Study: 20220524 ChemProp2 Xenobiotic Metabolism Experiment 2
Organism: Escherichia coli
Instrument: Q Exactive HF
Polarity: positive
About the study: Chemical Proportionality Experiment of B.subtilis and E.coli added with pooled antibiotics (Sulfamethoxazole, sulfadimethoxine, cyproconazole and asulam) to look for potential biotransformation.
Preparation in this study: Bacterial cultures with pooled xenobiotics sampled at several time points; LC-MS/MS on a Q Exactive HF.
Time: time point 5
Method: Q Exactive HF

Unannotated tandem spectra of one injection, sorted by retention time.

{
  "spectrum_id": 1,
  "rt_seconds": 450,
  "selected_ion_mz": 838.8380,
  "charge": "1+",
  "mz": [430.912, 362.926, 294.938, 226.951, 158.964, 90.977],
  "y": [5, 16, 6, 100, 50, 47]
}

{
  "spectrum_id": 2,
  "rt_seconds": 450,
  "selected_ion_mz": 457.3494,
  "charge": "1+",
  "mz": [457.351, 252.879, 184.889, 162.150, 148.183, 74.097, 62.986],
  "y": [100, 5, 13, 4, 5, 5, 4]
}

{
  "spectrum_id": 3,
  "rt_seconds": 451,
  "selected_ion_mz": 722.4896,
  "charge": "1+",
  "mz": [656.356, 417.258, 224.858, 74.097, 57.071],
  "y": [7, 7, 17, 100, 13]
}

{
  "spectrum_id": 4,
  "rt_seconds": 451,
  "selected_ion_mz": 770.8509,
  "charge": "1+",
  "mz": [362.926, 294.938, 226.951, 158.964, 90.977],
  "y": [9, 3, 100, 61, 58]
}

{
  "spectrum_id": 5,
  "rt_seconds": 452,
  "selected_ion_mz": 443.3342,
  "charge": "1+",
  "mz": [443.335, 303.335, 217.898, 217.871, 193.860, 80.045, 69.068],
  "y": [100, 5, 15, 15, 2, 3, 2]
}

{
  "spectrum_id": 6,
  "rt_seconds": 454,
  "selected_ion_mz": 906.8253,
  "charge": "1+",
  "mz": [430.912, 362.926, 303.336, 294.938, 226.951, 158.964, 90.977],
  "y": [6, 18, 4, 5, 100, 48, 42]
}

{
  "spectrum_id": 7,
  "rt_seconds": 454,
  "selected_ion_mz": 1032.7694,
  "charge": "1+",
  "mz": [430.913, 420.882, 362.926, 352.895, 226.951, 219.110, 216.923, 158.964, 90.977, 80.948],
  "y": [13, 24, 17, 29, 100, 45, 60, 43, 41, 13]
}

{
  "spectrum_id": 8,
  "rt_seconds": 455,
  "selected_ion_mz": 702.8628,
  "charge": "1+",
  "mz": [362.926, 226.951, 158.964, 90.977],
  "y": [6, 100, 58, 65]
}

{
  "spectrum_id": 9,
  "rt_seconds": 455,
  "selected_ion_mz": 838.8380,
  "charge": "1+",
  "mz": [430.912, 362.926, 303.326, 294.939, 226.951, 158.964, 90.977],
  "y": [5, 15, 4, 6, 100, 50, 44]
}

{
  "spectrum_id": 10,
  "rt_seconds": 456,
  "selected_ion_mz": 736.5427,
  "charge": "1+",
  "mz": [551.325, 495.270, 439.202, 383.136, 334.875, 303.327, 90.977, 74.097, 57.070],
  "y": [4, 13, 6, 7, 3, 10, 5, 100, 15]
}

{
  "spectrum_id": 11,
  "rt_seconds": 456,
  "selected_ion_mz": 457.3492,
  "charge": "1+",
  "mz": [457.350, 224.858, 184.889, 128.106, 110.967, 85.916],
  "y": [100, 12, 12, 4, 4, 4]
}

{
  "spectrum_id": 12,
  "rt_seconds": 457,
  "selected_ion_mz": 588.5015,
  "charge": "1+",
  "mz": [411.372, 363.850, 303.327, 74.097, 57.071],
  "y": [4, 5, 6, 100, 10]
}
